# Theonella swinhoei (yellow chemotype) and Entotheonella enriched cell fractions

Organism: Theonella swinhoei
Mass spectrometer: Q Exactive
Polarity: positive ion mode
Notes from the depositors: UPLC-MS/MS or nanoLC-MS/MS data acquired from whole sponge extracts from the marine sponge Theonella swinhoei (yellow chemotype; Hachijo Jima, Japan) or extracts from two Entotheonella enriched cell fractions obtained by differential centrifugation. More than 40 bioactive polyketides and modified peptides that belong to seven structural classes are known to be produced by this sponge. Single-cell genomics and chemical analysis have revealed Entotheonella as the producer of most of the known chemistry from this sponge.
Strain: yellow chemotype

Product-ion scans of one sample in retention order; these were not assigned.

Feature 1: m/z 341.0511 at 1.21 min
73.047 17
91.057 100
92.057 3
92.061 2
93.036 3
93.054 2
105.072 3
268.975 5
285.007 19
286.008 4
303.019 3
324.983 2

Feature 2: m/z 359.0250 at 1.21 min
58.926 2
73.047 20
74.043 2
75.026 2
91.057 100
92.056 4
92.876 2
93.054 3
105.073 3
213.782 2
268.974 3
342.993 10
343.996 4
344.972 29
345.974 10
359.025 32

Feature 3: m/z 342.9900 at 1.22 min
266.995 3
268.976 27
269.974 10
270.969 3
273.825 3
285.007 100
286.007 35
287.003 30
288.999 5
303.015 16
323.900 4
324.983 19
325.983 5
326.959 6
341.053 18
342.993 86

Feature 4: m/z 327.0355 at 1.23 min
73.047 20
91.057 100
92.057 4
93.036 3
93.054 4
98.984 45
105.072 2
268.975 25
269.977 8
270.995 10
285.007 19
286.007 5
287.005 4
289.001 7
303.017 3

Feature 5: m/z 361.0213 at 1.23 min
73.047 21
91.057 100
92.056 5
342.995 6
343.994 4
344.972 26
345.973 5
346.970 5
359.027 28
361.022 8

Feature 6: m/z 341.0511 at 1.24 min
73.047 18
91.057 100
92.056 5
93.036 2
93.054 3
105.072 3
109.067 2
268.975 5
269.976 2
285.007 17
286.007 5
287.005 2
303.017 3

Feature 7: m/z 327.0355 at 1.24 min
73.047 22
91.057 100
92.041 4
92.061 3
93.036 3
93.054 4
98.984 55
268.975 24
269.976 9
270.995 8
271.991 4
272.989 4
285.007 17
286.007 5
287.006 4
289.001 5

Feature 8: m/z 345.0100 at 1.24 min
196.214 11
213.963 9
268.976 21
285.007 85
286.008 21
287.005 92
288.005 13
289.002 15
305.014 13
315.878 11
324.982 13
342.993 100
343.052 15

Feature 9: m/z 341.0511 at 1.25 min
73.047 17
91.057 100
92.056 4
92.061 2
93.036 4
93.054 4
105.072 4
268.976 4
285.007 12
286.006 4
287.004 3
303.017 2
324.983 3

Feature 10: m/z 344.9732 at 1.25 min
73.047 16
91.057 100
92.057 7
92.061 2
93.036 2
93.054 8
285.007 7
286.006 2
287.004 7
342.994 8
344.971 32

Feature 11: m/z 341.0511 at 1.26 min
73.047 19
91.057 100
92.056 5
92.061 2
93.036 2
93.054 5
105.072 3
109.067 3
268.975 4
285.007 15
286.007 6
287.005 3
324.984 2

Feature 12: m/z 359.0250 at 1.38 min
73.047 19
91.057 100
92.056 3
92.061 3
93.054 3
285.007 6
342.993 12
343.994 3
344.972 18
345.974 2
359.025 22

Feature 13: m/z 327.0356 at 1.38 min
73.047 21
91.057 100
92.041 2
93.036 2
93.054 3
98.984 39
105.072 3
254.960 2
268.975 29
269.976 6
270.994 10
271.991 3
285.007 17
286.006 5
289.002 5
303.018 2

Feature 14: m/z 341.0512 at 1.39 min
73.047 19
91.057 100
93.036 2
105.072 4
268.975 5
285.007 16
286.007 5
287.006 2
303.017 2
324.983 3

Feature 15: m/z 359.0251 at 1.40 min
57.070 3
73.047 23
91.057 100
92.056 3
92.061 3
93.054 3
105.073 2
256.167 2
285.008 4
324.984 4
342.993 12
343.992 8
344.972 23
345.973 5
359.025 33

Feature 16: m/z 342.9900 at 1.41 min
206.963 2
268.975 21
269.977 3
270.993 3
285.007 100
286.007 31
287.005 17
288.005 4
303.016 11
305.013 4
324.985 15
325.981 3
326.967 3
339.035 2
341.013 4
341.050 17
342.994 64

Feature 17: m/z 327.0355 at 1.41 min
73.047 23
91.057 100
92.056 5
93.036 3
93.054 4
98.984 43
105.072 4
268.976 24
269.975 9
270.994 11
271.991 3
272.989 2
285.007 18
286.006 5
287.004 4
289.003 5
303.016 2

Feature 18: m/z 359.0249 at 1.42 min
59.061 3
73.047 23
76.933 3
83.085 3
91.057 100
92.056 6
93.054 5
242.784 3
342.994 17
344.973 22
359.024 29

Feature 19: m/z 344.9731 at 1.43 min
73.047 17
91.057 100
92.056 9
93.054 10
268.976 2
285.007 6
287.004 6
342.994 8
344.971 32

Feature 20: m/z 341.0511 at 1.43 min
73.047 18
91.057 100
93.036 2
93.054 2
105.073 3
109.067 3
268.976 5
285.007 15
286.007 5
287.005 2
303.016 3

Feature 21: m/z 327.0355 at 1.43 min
73.047 23
91.057 100
93.054 5
98.984 54
105.072 3
116.994 4
254.960 3
268.976 23
269.976 8
270.968 3
270.992 9
271.992 3
285.007 15
286.007 5
287.005 4
289.002 5
303.016 4

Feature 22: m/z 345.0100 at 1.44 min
125.995 8
163.867 7
184.021 10
195.160 9
230.034 10
268.975 14
269.975 16
285.006 65
286.008 30
287.004 60
288.005 9
303.017 11
324.982 10
342.993 100
343.034 7
343.052 11

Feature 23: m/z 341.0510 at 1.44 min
73.047 20
91.057 100
92.061 3
93.054 4
105.072 3
109.067 2
268.975 6
285.007 16
286.007 5
287.005 3
303.017 2
324.983 2

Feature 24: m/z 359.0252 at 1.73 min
66.977 6
73.047 14
86.084 6
91.057 100
93.036 8
155.142 7
283.317 7
342.994 12
359.025 44

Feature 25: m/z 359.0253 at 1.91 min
57.070 5
73.047 14
91.057 100
123.032 6
262.855 6
342.994 14
359.026 21

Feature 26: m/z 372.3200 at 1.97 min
111.043 61
112.047 7
129.054 100
130.057 9
147.064 67
148.067 3
174.991 4
285.006 9
355.065 2

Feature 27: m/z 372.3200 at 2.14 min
111.043 62
112.046 3
129.054 100
130.057 5
143.068 2
147.064 63
148.067 3
174.990 6
252.993 2
285.007 7

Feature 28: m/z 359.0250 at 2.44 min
52.992 4
61.040 4
62.980 4
73.047 6
91.057 100
92.037 6
139.951 5
163.066 5
208.245 5
285.006 7
342.993 8
359.024 21

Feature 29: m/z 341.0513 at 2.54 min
59.049 3
62.082 3
73.047 17
91.057 100
93.879 2
101.060 5
223.974 3
233.247 3
268.976 3
269.977 3
285.006 20
286.010 4

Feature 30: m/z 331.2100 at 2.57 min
98.984 100
107.966 12
116.993 2
174.991 6
176.988 6
329.153 14
329.190 41
331.205 96

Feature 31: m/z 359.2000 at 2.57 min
163.870 3
220.932 14
285.004 4
313.194 4
342.995 3
344.973 5
357.184 22
359.200 100

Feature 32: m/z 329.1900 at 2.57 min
98.984 100
107.966 11
174.990 10
176.987 5
268.976 3
285.006 3
327.175 6
329.191 39

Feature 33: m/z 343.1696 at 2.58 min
65.089 3
73.047 20
90.976 44
91.057 100
98.984 7
140.067 6
239.122 4
285.006 15
297.164 22
343.170 56

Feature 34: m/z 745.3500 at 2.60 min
106.950 3
107.966 4
158.963 44
174.936 2
200.950 22
226.949 100
227.953 4
242.923 6
243.939 13
294.936 3
311.926 3
362.923 13
379.913 4
430.911 4
447.901 4

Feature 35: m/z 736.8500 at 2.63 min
158.963 38
226.949 100
227.953 4
294.936 4
362.922 15
430.910 4

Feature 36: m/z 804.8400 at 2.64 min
158.963 31
226.949 100
227.952 4
294.936 5
362.923 24
430.910 11

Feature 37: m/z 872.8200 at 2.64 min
158.962 30
226.949 100
227.952 4
294.936 7
362.922 34
363.926 2
430.909 19
498.896 2

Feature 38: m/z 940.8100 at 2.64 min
158.963 30
226.949 100
227.953 4
294.936 8
362.923 42
363.926 3
430.910 33
431.913 2
498.897 5

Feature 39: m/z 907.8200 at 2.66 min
158.963 21
226.949 100
227.952 4
294.936 4
362.923 14
430.909 6

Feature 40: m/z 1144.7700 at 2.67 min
158.963 33
226.949 100
227.953 2
294.935 8
362.923 63
430.910 72
431.914 5
498.897 24
499.901 3
503.343 2
566.886 20
602.761 2
634.866 8
